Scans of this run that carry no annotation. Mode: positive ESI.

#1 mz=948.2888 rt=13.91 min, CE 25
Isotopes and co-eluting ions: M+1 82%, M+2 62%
ions <- data.frame(mz_array = c(170.936, 213.205, 230.756, 761.696),
  intensity_array = c(899, 775, 1000, 729))

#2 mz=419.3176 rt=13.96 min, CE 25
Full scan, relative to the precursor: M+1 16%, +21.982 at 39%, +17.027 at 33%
ions <- data.frame(mz_array = c(85.102, 90.978, 149.024, 220.936, 282.905, 350.897),
  intensity_array = c(394, 396, 1000, 116, 325, 125))

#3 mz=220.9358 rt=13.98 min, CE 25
ions <- data.frame(mz_array = c(90.978),
  intensity_array = c(1000))

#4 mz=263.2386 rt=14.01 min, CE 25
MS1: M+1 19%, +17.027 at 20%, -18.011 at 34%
ions <- data.frame(mz_array = c(80.949, 81.071, 95.086, 109.102, 121.102, 123.118, 133.102, 135.118, 149.134, 161.134, 164.922, 175.150, 245.228, 263.237),
  intensity_array = c(161, 170, 221, 175, 105, 135, 109, 133, 88, 109, 111, 90, 613, 1000))

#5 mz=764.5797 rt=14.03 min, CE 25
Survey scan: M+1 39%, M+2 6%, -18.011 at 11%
ions <- data.frame(mz_array = c(102.129),
  intensity_array = c(1000))

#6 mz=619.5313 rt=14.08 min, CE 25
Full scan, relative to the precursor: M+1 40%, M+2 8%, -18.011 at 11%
ions <- data.frame(mz_array = c(199.994, 218.249, 230.042, 278.899, 619.530),
  intensity_array = c(23, 25, 36, 40, 1000))

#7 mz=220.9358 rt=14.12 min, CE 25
ions <- data.frame(mz_array = c(90.978),
  intensity_array = c(1000))

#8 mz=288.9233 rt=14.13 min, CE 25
ions <- data.frame(mz_array = c(90.978, 220.936),
  intensity_array = c(1000, 522))

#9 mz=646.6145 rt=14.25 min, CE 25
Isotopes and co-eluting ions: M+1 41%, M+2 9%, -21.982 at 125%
ions <- data.frame(mz_array = c(161.646, 646.614),
  intensity_array = c(13, 1000))

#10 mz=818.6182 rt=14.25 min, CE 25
ions <- data.frame(mz_array = c(90.955, 90.962, 184.075, 197.082, 198.085, 199.087, 273.111, 341.173, 351.764, 613.428, 803.597, 818.617),
  intensity_array = c(32, 12, 14, 33, 30, 15, 6, 16, 6, 7, 26, 1000))

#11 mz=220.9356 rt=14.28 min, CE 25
ions <- data.frame(mz_array = c(90.978),
  intensity_array = c(1000))

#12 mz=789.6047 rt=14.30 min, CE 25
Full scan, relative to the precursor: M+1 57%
ions <- data.frame(mz_array = c(144.876, 184.074, 351.233, 439.377, 461.364, 533.364, 645.491, 789.605),
  intensity_array = c(26, 57, 31, 53, 47, 48, 29, 1000))

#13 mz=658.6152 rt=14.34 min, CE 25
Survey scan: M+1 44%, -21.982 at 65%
ions <- data.frame(mz_array = c(133.086, 658.614),
  intensity_array = c(7, 1000))

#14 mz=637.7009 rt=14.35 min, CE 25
ions <- data.frame(mz_array = c(102.129, 250.254, 251.258, 252.269, 253.274, 264.270, 265.273, 282.280, 283.284, 536.580, 589.617, 601.612, 619.625),
  intensity_array = c(940, 84, 65, 89, 72, 1000, 787, 156, 97, 92, 42, 94, 250))

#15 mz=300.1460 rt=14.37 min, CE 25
ions <- data.frame(mz_array = c(75.035, 89.061, 102.930, 106.066, 133.087, 199.196, 265.179, 283.177, 300.146),
  intensity_array = c(12, 15, 12, 11, 21, 11, 12, 21, 1000))

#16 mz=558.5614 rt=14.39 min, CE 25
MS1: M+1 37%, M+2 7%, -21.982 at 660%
ions <- data.frame(mz_array = c(89.061, 90.978, 139.634, 226.689, 558.561),
  intensity_array = c(6, 7, 11, 13, 1000))

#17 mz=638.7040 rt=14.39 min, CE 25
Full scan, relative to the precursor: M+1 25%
ions <- data.frame(mz_array = c(102.129, 103.132, 250.254, 251.258, 264.269, 265.273, 266.276, 283.285, 537.580, 620.624),
  intensity_array = c(1000, 144, 43, 63, 262, 377, 134, 67, 90, 104))

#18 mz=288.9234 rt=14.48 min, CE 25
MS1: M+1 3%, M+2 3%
ions <- data.frame(mz_array = c(90.978, 220.936),
  intensity_array = c(1000, 474))

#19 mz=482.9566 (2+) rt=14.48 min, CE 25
ions <- data.frame(mz_array = c(89.060, 133.087, 140.144, 226.670, 283.176, 426.393, 482.956, 825.766),
  intensity_array = c(74, 82, 348, 46, 150, 41, 414, 1000))

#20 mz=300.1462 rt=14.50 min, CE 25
ions <- data.frame(mz_array = c(75.034, 81.071, 89.061, 97.102, 133.087, 176.178, 200.222, 283.177, 300.146),
  intensity_array = c(13, 14, 25, 15, 12, 11, 12, 17, 1000))

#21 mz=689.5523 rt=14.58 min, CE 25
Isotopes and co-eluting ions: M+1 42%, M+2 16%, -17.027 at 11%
ions <- data.frame(mz_array = c(102.128, 110.922, 126.836, 324.929, 439.047, 689.562),
  intensity_array = c(737, 715, 551, 537, 642, 1000))

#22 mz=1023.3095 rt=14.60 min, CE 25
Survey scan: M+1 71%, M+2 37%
ions <- data.frame(mz_array = c(78.897, 130.078, 258.863, 527.812),
  intensity_array = c(762, 805, 1000, 946))

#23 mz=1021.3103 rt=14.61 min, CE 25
ions <- data.frame(mz_array = c(110.933, 157.905, 245.192, 318.117, 495.778, 504.797, 714.561, 985.318),
  intensity_array = c(740, 865, 703, 736, 921, 846, 921, 1000))

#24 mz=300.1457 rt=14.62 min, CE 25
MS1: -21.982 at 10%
ions <- data.frame(mz_array = c(133.086, 228.816, 246.230, 247.174, 300.145),
  intensity_array = c(20, 17, 11, 10, 1000))

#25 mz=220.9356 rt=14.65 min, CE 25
ions <- data.frame(mz_array = c(90.977),
  intensity_array = c(1000))

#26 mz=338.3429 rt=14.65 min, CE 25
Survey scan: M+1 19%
ions <- data.frame(mz_array = c(81.070, 82.946, 83.086, 85.102, 88.113, 95.086, 97.102, 135.117, 149.133, 303.305, 314.883, 321.316, 338.342),
  intensity_array = c(148, 170, 228, 135, 181, 218, 311, 277, 135, 322, 126, 355, 1000))

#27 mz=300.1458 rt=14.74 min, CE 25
ions <- data.frame(mz_array = c(83.086, 106.065, 109.103, 133.086, 144.884, 213.263, 228.826, 283.180, 300.145),
  intensity_array = c(15, 12, 11, 13, 12, 12, 17, 14, 1000))

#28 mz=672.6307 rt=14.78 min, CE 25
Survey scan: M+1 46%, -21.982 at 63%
ions <- data.frame(mz_array = c(168.149, 672.629),
  intensity_array = c(12, 1000))

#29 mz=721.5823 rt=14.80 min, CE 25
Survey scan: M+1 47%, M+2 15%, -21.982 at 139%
ions <- data.frame(mz_array = c(347.295, 397.276, 721.581),
  intensity_array = c(57, 1000, 895))

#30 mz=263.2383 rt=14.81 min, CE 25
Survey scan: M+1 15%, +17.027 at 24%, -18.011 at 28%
ions <- data.frame(mz_array = c(80.949, 81.071, 93.071, 95.086, 109.102, 121.102, 123.118, 133.102, 135.118, 149.133, 161.134, 163.149, 245.228, 263.237),
  intensity_array = c(151, 232, 119, 238, 245, 163, 122, 171, 99, 113, 158, 104, 676, 1000))

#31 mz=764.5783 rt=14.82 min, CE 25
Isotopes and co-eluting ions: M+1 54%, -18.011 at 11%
ions <- data.frame(mz_array = c(102.129, 301.565),
  intensity_array = c(1000, 41))

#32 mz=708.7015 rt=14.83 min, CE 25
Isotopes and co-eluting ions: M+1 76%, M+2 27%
ions <- data.frame(mz_array = c(231.873, 243.732, 347.909, 409.333, 495.269, 551.332, 607.391, 663.455),
  intensity_array = c(213, 184, 205, 212, 587, 984, 1000, 773))

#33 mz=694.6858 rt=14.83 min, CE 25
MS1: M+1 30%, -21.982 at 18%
ions <- data.frame(mz_array = c(252.269, 264.269, 282.279, 614.623, 632.634),
  intensity_array = c(87, 1000, 135, 80, 365))

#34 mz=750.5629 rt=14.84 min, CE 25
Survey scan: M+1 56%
ions <- data.frame(mz_array = c(88.113, 228.131, 466.337),
  intensity_array = c(1000, 60, 209))

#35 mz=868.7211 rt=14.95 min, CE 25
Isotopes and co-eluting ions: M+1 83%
ions <- data.frame(mz_array = c(110.928, 233.011, 690.579),
  intensity_array = c(811, 852, 1000))

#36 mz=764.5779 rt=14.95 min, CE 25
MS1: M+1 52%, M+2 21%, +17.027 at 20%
ions <- data.frame(mz_array = c(102.129),
  intensity_array = c(1000))

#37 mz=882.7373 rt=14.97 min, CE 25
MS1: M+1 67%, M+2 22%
ions <- data.frame(mz_array = c(88.113, 580.538),
  intensity_array = c(1000, 56))

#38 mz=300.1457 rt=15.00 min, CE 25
ions <- data.frame(mz_array = c(75.035, 89.060, 95.087, 106.066, 264.242, 269.180, 282.247, 300.146),
  intensity_array = c(12, 15, 16, 13, 13, 12, 10, 1000))

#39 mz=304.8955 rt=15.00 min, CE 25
ions <- data.frame(mz_array = c(80.948, 90.978, 236.908),
  intensity_array = c(46, 1000, 47))

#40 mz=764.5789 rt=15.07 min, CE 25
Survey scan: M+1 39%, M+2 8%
ions <- data.frame(mz_array = c(102.129),
  intensity_array = c(1000))

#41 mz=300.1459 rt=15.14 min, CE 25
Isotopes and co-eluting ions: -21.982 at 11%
ions <- data.frame(mz_array = c(81.070, 89.061, 110.935, 133.087, 228.061, 265.181, 283.176, 300.146),
  intensity_array = c(11, 22, 10, 13, 27, 11, 17, 1000))

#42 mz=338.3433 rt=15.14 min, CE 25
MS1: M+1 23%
ions <- data.frame(mz_array = c(81.071, 83.086, 95.086, 97.102, 109.102, 110.927, 111.117, 114.092, 121.102, 135.118, 205.915, 303.306, 321.317, 338.342),
  intensity_array = c(154, 256, 186, 197, 106, 104, 141, 144, 108, 199, 101, 267, 359, 1000))

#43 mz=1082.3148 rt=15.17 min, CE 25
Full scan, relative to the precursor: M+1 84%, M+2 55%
ions <- data.frame(mz_array = c(80.705, 90.311, 90.318, 301.529, 377.479, 548.368),
  intensity_array = c(332, 305, 320, 1000, 316, 351))

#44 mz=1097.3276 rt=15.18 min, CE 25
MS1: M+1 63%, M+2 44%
ions <- data.frame(mz_array = c(110.929, 281.722, 431.509, 656.991),
  intensity_array = c(960, 1000, 870, 962))

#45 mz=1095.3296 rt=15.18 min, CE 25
ions <- data.frame(mz_array = c(147.059, 229.916),
  intensity_array = c(891, 1000))

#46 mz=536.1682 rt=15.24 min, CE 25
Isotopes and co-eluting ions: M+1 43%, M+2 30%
ions <- data.frame(mz_array = c(91.058, 149.046, 167.056, 223.064, 239.096, 281.052, 299.063, 344.978, 359.030, 415.039, 503.110),
  intensity_array = c(45, 79, 260, 61, 87, 102, 1000, 129, 127, 250, 91))

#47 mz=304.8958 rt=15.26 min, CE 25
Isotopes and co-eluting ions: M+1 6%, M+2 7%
ions <- data.frame(mz_array = c(90.978, 236.908),
  intensity_array = c(1000, 100))

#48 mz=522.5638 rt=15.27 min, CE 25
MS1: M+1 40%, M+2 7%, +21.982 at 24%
ions <- data.frame(mz_array = c(197.911, 270.280, 376.794, 522.563),
  intensity_array = c(5, 8, 6, 1000))

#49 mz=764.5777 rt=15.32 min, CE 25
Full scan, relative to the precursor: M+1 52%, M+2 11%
ions <- data.frame(mz_array = c(102.129),
  intensity_array = c(1000))

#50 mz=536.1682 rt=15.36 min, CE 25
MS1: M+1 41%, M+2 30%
ions <- data.frame(mz_array = c(91.058, 149.046, 167.056, 223.064, 239.097, 281.051, 299.063, 344.977, 359.029, 415.039, 503.108),
  intensity_array = c(45, 83, 266, 54, 74, 101, 1000, 146, 148, 286, 80))

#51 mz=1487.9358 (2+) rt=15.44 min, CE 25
ions <- data.frame(mz_array = c(272.934, 274.971, 290.944, 455.192, 473.199, 591.182, 599.506, 600.510, 607.153, 609.195, 871.425, 873.466, 889.441, 1487.940),
  intensity_array = c(95, 64, 960, 53, 66, 824, 938, 87, 63, 133, 320, 57, 1000, 251))

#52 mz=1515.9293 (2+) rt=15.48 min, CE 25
ions <- data.frame(mz_array = c(290.945, 301.564, 597.201, 599.507, 600.511, 617.154, 619.172, 647.508, 797.475, 899.421, 917.433, 1213.722, 1235.695, 1515.931),
  intensity_array = c(54, 76, 92, 438, 125, 66, 87, 71, 75, 1000, 68, 113, 139, 978))

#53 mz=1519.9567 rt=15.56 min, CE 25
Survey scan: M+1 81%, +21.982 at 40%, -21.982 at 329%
ions <- data.frame(mz_array = c(81.071, 278.941, 296.953, 599.506, 601.522, 602.524, 625.522, 647.505, 648.509, 877.439, 895.451, 903.453, 921.466, 1519.966),
  intensity_array = c(244, 1000, 536, 696, 331, 421, 685, 230, 245, 372, 688, 372, 717, 468))

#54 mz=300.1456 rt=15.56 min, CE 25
ions <- data.frame(mz_array = c(75.034, 89.060, 95.086, 133.087, 300.146),
  intensity_array = c(14, 19, 16, 19, 1000))

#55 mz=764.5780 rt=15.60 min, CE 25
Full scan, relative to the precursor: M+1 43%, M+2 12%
ions <- data.frame(mz_array = c(102.129, 465.395, 467.412, 491.413, 575.503, 577.519),
  intensity_array = c(1000, 56, 54, 83, 45, 67))

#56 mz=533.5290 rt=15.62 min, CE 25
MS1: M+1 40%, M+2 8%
ions <- data.frame(mz_array = c(133.376, 533.528),
  intensity_array = c(12, 1000))

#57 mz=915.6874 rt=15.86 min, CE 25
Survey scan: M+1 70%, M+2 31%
ions <- data.frame(mz_array = c(88.113, 102.129, 229.014, 313.278, 603.530, 785.632, 847.677, 915.684),
  intensity_array = c(154, 248, 102, 83, 97, 115, 318, 1000))

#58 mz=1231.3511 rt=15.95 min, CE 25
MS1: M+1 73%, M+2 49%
ions <- data.frame(mz_array = c(75.930, 112.919, 391.270, 634.417, 1058.379),
  intensity_array = c(821, 719, 839, 870, 1000))

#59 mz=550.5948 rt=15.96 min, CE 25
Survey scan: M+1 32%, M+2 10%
ions <- data.frame(mz_array = c(226.766, 298.312, 550.594),
  intensity_array = c(12, 10, 1000))

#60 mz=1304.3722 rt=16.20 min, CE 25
ions <- data.frame(mz_array = c(78.666, 240.838, 269.242, 301.531, 335.577, 765.819),
  intensity_array = c(333, 349, 358, 1000, 364, 401))

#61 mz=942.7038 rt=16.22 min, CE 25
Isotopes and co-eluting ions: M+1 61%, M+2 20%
ions <- data.frame(mz_array = c(88.113, 89.116, 942.707),
  intensity_array = c(1000, 118, 441))

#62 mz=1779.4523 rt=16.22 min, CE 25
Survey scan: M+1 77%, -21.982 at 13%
ions <- data.frame(mz_array = c(597.488, 669.488, 875.713, 876.717, 925.729, 926.732),
  intensity_array = c(89, 70, 394, 67, 1000, 187))

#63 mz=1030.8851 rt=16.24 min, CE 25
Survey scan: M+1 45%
ions <- data.frame(mz_array = c(85.102, 102.129),
  intensity_array = c(41, 1000))

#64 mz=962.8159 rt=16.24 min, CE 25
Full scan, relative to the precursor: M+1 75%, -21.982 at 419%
ions <- data.frame(mz_array = c(82.946, 102.128, 110.923, 186.916, 576.509, 877.714, 902.729),
  intensity_array = c(465, 966, 246, 285, 268, 816, 1000))

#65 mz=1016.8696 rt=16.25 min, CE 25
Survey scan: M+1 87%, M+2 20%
ions <- data.frame(mz_array = c(88.113),
  intensity_array = c(1000))

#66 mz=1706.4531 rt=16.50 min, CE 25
ions <- data.frame(mz_array = c(575.505, 595.473, 597.488, 621.488, 851.713, 852.716, 877.728, 878.731),
  intensity_array = c(55, 42, 96, 44, 656, 108, 1000, 180))

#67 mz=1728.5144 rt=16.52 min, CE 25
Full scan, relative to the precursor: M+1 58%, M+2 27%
ions <- data.frame(mz_array = c(81.071, 95.086, 109.102, 263.238, 573.490, 575.505, 576.509, 599.506, 600.510, 601.521, 855.747),
  intensity_array = c(69, 83, 50, 80, 119, 1000, 112, 573, 67, 127, 52))

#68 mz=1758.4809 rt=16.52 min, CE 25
ions <- data.frame(mz_array = c(597.487, 599.506, 601.521, 621.488, 623.504, 877.728, 878.731, 903.743, 904.747),
  intensity_array = c(66, 45, 47, 102, 89, 824, 119, 1000, 143))

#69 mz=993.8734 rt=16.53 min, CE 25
ions <- data.frame(mz_array = c(88.113, 89.116),
  intensity_array = c(1000, 74))

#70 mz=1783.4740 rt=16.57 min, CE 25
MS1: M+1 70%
ions <- data.frame(mz_array = c(599.504, 645.488, 671.504, 877.728, 878.730, 901.728, 927.743, 928.747),
  intensity_array = c(70, 52, 57, 362, 51, 52, 1000, 147))

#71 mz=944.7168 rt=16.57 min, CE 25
ions <- data.frame(mz_array = c(88.113, 89.116, 944.722),
  intensity_array = c(1000, 108, 122))

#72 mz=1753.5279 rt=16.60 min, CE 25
ions <- data.frame(mz_array = c(81.071, 95.086, 109.102, 261.222, 313.275, 339.291, 573.490, 575.505, 577.521, 578.525, 599.507, 601.522, 603.538, 625.522),
  intensity_array = c(252, 273, 196, 189, 193, 196, 397, 913, 1000, 183, 920, 528, 328, 593))

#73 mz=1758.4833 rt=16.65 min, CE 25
ions <- data.frame(mz_array = c(599.504, 621.490, 647.506, 851.713, 877.728, 878.730, 903.744, 904.748, 915.749, 929.759),
  intensity_array = c(68, 64, 45, 85, 739, 102, 1000, 144, 45, 275))

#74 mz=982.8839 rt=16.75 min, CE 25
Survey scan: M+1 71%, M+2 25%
ions <- data.frame(mz_array = c(85.102, 102.129),
  intensity_array = c(48, 1000))

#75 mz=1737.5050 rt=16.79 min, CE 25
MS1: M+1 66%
ions <- data.frame(mz_array = c(597.488, 623.504, 879.743, 880.747, 905.760),
  intensity_array = c(54, 54, 1000, 178, 43))

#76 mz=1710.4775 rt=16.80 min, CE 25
ions <- data.frame(mz_array = c(575.506, 577.519, 597.488, 599.504, 623.504, 853.729, 854.733, 879.744, 880.747),
  intensity_array = c(60, 47, 97, 44, 55, 657, 124, 1000, 204))

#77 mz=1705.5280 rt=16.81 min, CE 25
ions <- data.frame(mz_array = c(81.071, 95.086, 109.102, 239.238, 263.238, 549.490, 551.505, 575.505, 576.509, 577.521, 578.524, 601.521, 602.525, 603.537),
  intensity_array = c(63, 78, 53, 46, 55, 126, 188, 1000, 127, 515, 62, 474, 60, 49))

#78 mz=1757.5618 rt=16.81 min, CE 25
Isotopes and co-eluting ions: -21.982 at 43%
ions <- data.frame(mz_array = c(81.071, 95.086, 109.102, 263.238, 265.254, 575.506, 577.521, 601.521, 602.525, 603.537),
  intensity_array = c(61, 72, 46, 56, 65, 321, 264, 1000, 104, 352))

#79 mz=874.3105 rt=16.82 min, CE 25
ions <- data.frame(mz_array = c(110.920, 575.506, 577.520, 601.523),
  intensity_array = c(251, 997, 1000, 763))

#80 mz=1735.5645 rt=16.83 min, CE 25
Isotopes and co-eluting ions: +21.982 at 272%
ions <- data.frame(mz_array = c(81.071, 83.086, 95.086, 109.102, 263.238, 575.506, 576.509, 577.517, 578.523, 579.528, 601.522, 602.525, 603.529, 604.534),
  intensity_array = c(166, 91, 189, 118, 103, 632, 901, 1000, 854, 438, 612, 919, 568, 173))

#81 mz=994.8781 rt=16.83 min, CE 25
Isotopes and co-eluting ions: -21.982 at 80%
ions <- data.frame(mz_array = c(88.113),
  intensity_array = c(1000))

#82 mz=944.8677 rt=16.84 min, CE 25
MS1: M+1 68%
ions <- data.frame(mz_array = c(88.113),
  intensity_array = c(1000))

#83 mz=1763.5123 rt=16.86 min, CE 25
ions <- data.frame(mz_array = c(597.488, 599.504, 601.522, 623.503, 879.744, 880.747, 905.759, 906.763),
  intensity_array = c(41, 49, 47, 100, 705, 141, 1000, 214))

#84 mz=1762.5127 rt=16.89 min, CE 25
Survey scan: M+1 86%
ions <- data.frame(mz_array = c(577.520, 599.505, 601.522, 623.505, 649.520, 879.744, 905.760, 931.776),
  intensity_array = c(49, 62, 48, 69, 43, 615, 1000, 49))

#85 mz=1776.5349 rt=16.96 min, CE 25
ions <- data.frame(mz_array = c(599.504, 649.519, 675.536, 867.744, 893.760, 905.760, 906.764, 931.776, 932.778),
  intensity_array = c(65, 67, 50, 226, 273, 440, 51, 1000, 118))

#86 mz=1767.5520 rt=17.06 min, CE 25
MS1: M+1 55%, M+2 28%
ions <- data.frame(mz_array = c(577.521, 599.503, 603.537, 604.540, 625.519, 881.759, 882.762, 907.774, 908.778),
  intensity_array = c(47, 62, 107, 47, 174, 695, 127, 1000, 189))

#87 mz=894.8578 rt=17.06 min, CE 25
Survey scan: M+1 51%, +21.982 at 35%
ions <- data.frame(mz_array = c(88.113),
  intensity_array = c(1000))

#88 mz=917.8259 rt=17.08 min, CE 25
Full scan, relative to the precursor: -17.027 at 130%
ions <- data.frame(mz_array = c(181.953, 347.936, 577.523, 793.237, 898.115),
  intensity_array = c(653, 823, 1000, 830, 870))

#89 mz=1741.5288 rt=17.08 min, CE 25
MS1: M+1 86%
ions <- data.frame(mz_array = c(577.521, 578.524, 579.528, 599.504, 603.537, 625.519, 881.759, 882.762, 907.775),
  intensity_array = c(72, 44, 41, 88, 43, 63, 1000, 137, 48))

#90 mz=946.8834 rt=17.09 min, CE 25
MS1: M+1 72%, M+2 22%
ions <- data.frame(mz_array = c(88.113),
  intensity_array = c(1000))

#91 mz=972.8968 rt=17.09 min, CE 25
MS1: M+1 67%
ions <- data.frame(mz_array = c(88.113),
  intensity_array = c(1000))

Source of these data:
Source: Mus musculus
MS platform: Thermo Q Exactive Plus Orbitrap
Study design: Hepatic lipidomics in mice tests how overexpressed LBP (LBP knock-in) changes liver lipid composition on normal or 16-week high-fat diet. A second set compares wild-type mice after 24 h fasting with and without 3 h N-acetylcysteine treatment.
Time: 16 weeks
Method: positive mode, reversed phase C18
Material: liver
Treatment: high-fat diet
Genotype: wild type
Dataset: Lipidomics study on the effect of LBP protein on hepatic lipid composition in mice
